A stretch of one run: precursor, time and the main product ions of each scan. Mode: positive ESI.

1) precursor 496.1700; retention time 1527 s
strong (>30%): 478.3038
medium (5-30%): 104.1382 183.9797 425.2780 433.3376 436.0426 451.3646 479.3293
weak (<5%): 283.2113 383.2269 410.4016 415.3454 438.3052 447.0197 450.4283 452.3726 460.3782 487.7272

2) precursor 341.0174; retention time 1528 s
strong (>30%): 281.2717 285.2173 299.3121 323.2318 324.9191 326.0559
medium (5-30%): 172.9738 187.0273 201.0811 229.0325 241.1382 243.1058 265.2017 267.2866 296.2209 305.3648 322.2448 339.2495

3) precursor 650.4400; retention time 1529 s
strong (>30%): 185.0980 186.1017 187.0937 606.4530
weak (<5%): 126.0249 135.0806 136.0837 184.0730 188.1015 229.0882 230.0930 231.0832

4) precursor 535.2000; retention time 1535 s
strong (>30%): 517.4705
medium (5-30%): 194.9988 307.3023 341.1608 419.3338 429.4333 449.3604 461.3872 474.4667 475.4421 477.1554 487.1818 490.4201 494.1843 499.4040 516.5354 518.2780 527.2073

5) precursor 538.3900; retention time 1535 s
strong (>30%): 104.1070 184.0731 538.3862
medium (5-30%): 149.0448 281.0510 283.0484 299.0613 300.0618 301.0588 417.0345 520.3752
weak (<5%): 151.0415 258.1088 282.0513 346.9749 419.8536 478.8651 505.1050

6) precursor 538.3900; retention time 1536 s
strong (>30%): 520.4614 521.1722
medium (5-30%): 183.9784 280.9781 283.0270 493.4194 505.1716
weak (<5%): 281.9815 459.1971 475.4771 478.9746 492.7341 503.4994 506.1830 522.1710

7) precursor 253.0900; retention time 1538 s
strong (>30%): 195.0436 211.0778 235.2035
medium (5-30%): 125.1641 169.0734 193.0895 197.1852 217.1956
weak (<5%): 100.0759 109.0528 141.0746 151.1090 175.0817 178.9406 189.1628 207.2241 208.1735 225.2806

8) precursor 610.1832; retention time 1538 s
strong (>30%): 355.0698
medium (5-30%): 149.0448 221.0841 239.0946 281.0513 285.0096 299.0617 400.9846 415.0362 418.9950
weak (<5%): 147.0662 167.0554 184.0736 225.0421 266.9991 268.9771 344.9767 373.0793

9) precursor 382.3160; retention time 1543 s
strong (>30%): 103.0653 175.0026
medium (5-30%): 336.7131 337.3720 364.2885 365.2730
weak (<5%): 119.0414 268.2573 269.1782 310.3171 319.0961 322.2165 323.2197 324.1905 329.3712 341.2133 347.3766 374.3936

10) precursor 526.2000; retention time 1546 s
strong (>30%): 449.1077 481.3127 508.3382
medium (5-30%): 341.2742 448.1047 463.4161 507.5013 509.3451
weak (<5%): 184.0387 327.2907 385.2932 445.3181 447.2041 450.3708 465.1840 466.2820 468.3248 490.3416

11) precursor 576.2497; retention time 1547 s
strong (>30%): 532.5961 558.5668 559.4392
medium (5-30%): 184.1317 384.4580 392.3813 445.2973 461.3680 478.4633 495.3217 497.1906 502.3672 513.3226 516.4700 518.4017 530.7892 531.5730 557.8788

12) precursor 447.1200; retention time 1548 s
strong (>30%): 149.0448 343.0155 361.0258
medium (5-30%): 149.0234 151.0416 227.0382 259.0124 341.0188 342.0163 359.0283 360.0284 391.1071 431.0863
weak (<5%): 141.0747 147.0655 167.0564 181.0644 225.0443

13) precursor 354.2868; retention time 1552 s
strong (>30%): 103.0377 175.0305 337.1842
medium (5-30%): 266.9902 309.1616 336.3721
weak (<5%): 165.0958 175.8387 294.1680 295.2903 296.3323 318.2525 354.2902

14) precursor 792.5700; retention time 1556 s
strong (>30%): 607.6268
medium (5-30%): 605.6278 606.6309 651.5978 774.5985
weak (<5%): 465.2860 509.2148 608.7889 668.5272 733.7853 757.5151 775.6172

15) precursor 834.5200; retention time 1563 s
strong (>30%): 649.5342 747.5466
medium (5-30%): 207.9131 355.0386 357.1785 627.5665 650.4652 748.5143 816.4886
weak (<5%): 184.1163 281.0420 356.0964 736.5419 737.6686 774.1001 775.6117 790.6550 817.5850

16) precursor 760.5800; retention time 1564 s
strong (>30%): 183.9579 575.5990
medium (5-30%): 280.9950 282.9583 431.0222 504.1145 505.1265 742.4365 743.4935
weak (<5%): 282.0143 357.1748 429.0978 430.0132 496.2568 503.0608 639.4292 697.3702 715.5885

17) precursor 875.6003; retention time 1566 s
strong (>30%): 690.6055 817.5820 857.5800
medium (5-30%): 357.3643 578.5813 615.5718 715.4641 746.5721 761.4296 788.5023 789.5813 815.3934 816.7979 823.0021 839.6394 840.5675 858.5562 875.6029

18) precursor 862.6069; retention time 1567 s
strong (>30%): 207.9977
medium (5-30%): 110.0215 120.9660 184.0732 655.5637 677.5485 775.5246
weak (<5%): 91.0739 99.9768 184.8110 219.1729 336.1888 338.3423 432.7891 485.0373 491.2475 594.4869 618.5007

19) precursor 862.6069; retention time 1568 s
strong (>30%): 817.5455
medium (5-30%): 655.6407 677.5306 761.4878 775.6254
weak (<5%): 207.9893 678.4534 764.7637 818.7140 826.8345 844.5939

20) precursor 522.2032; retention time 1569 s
strong (>30%): 445.0952 459.2493 504.3474
medium (5-30%): 307.1991 321.2479 477.3338 503.2965
weak (<5%): 184.0375 337.3559 371.1306 392.2370 445.9262 460.0598 462.3599 464.3995 486.5694 487.4058 505.2822

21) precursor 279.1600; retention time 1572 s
strong (>30%): 205.0348 261.2346
medium (5-30%): 149.0126 223.0690 243.2502
weak (<5%): 123.1390 136.8862 165.1421 166.9162 195.1985 215.9612 218.9478 221.2580 233.2611 235.1568 237.1197 251.2123 262.1969

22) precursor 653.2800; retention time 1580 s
strong (>30%): 369.1828 541.1567 597.2188 653.2776
medium (5-30%): 329.0971 409.0635 447.1692
weak (<5%): 95.0858 99.0264 147.1167 181.0259 267.1508 353.1878 385.1589 391.1066 485.0972 621.3088

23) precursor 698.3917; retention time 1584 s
strong (>30%): 597.2177 653.2810
medium (5-30%): 184.0731 191.1427 329.0971 391.0118 409.0614 420.1035 541.1555 595.6840 686.0120 689.7130
weak (<5%): 108.0229 249.8267 311.1119 347.2008 385.2672 412.2021

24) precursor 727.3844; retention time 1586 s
strong (>30%): 654.3303 669.2975
medium (5-30%): 369.0950 370.1808 629.5027 653.3732
weak (<5%): 447.1135 448.1255 598.3739 607.6475 622.3145 651.4001 652.7440 667.5905 670.2700 709.2880

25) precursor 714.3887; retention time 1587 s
strong (>30%): 181.0256 313.1196 369.1824 557.2051 613.2675
medium (5-30%): 227.0463 245.0933 283.1089 501.1427 669.3303
weak (<5%): 184.0733 189.0309 241.0618 257.0576 297.1254 339.1721 353.1866 383.1966

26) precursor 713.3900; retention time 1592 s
strong (>30%): 655.4214
medium (5-30%): 370.1838 371.2833 615.6366 653.5629 654.4631 695.6948
weak (<5%): 369.2202 448.2872 449.2826 495.3358 531.3993 572.6407 656.5511 668.7147 669.5555 670.3551 696.5477

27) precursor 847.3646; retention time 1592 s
strong (>30%): 116.9679 184.0729 195.0356 209.0513
medium (5-30%): 113.8570 185.0751 200.1838 249.9371 254.1417 263.2404 297.9636 559.3099 576.5990 717.2629
weak (<5%): 167.9346 189.9344 261.1479 539.9523

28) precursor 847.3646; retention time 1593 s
strong (>30%): 194.9709 653.3510
medium (5-30%): 209.0023 369.2060 383.2816 447.1885 565.3035 597.3102 641.3827 662.6826 787.6415 815.3552 829.6141
weak (<5%): 661.7689 675.6501 717.3119 759.6282 760.5846

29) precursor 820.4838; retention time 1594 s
strong (>30%): 184.0732
medium (5-30%): 91.0573 165.2100 201.8771 203.2424 281.1462 312.3051 348.3955 574.1028 643.9584 733.4744 820.4946
weak (<5%): 222.1050

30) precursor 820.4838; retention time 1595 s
strong (>30%): 635.6193 773.5258 789.4763 802.5708
medium (5-30%): 617.5415 627.0458 633.6011 634.6584 702.6730 732.7106 733.5739 761.5110 784.4862 803.6141
weak (<5%): 465.3199 679.5999 757.5840 764.5643

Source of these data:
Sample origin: Mus musculus
Acquired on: LTQ Orbitrap Velos
Material: lung
Time: 2 days
Method: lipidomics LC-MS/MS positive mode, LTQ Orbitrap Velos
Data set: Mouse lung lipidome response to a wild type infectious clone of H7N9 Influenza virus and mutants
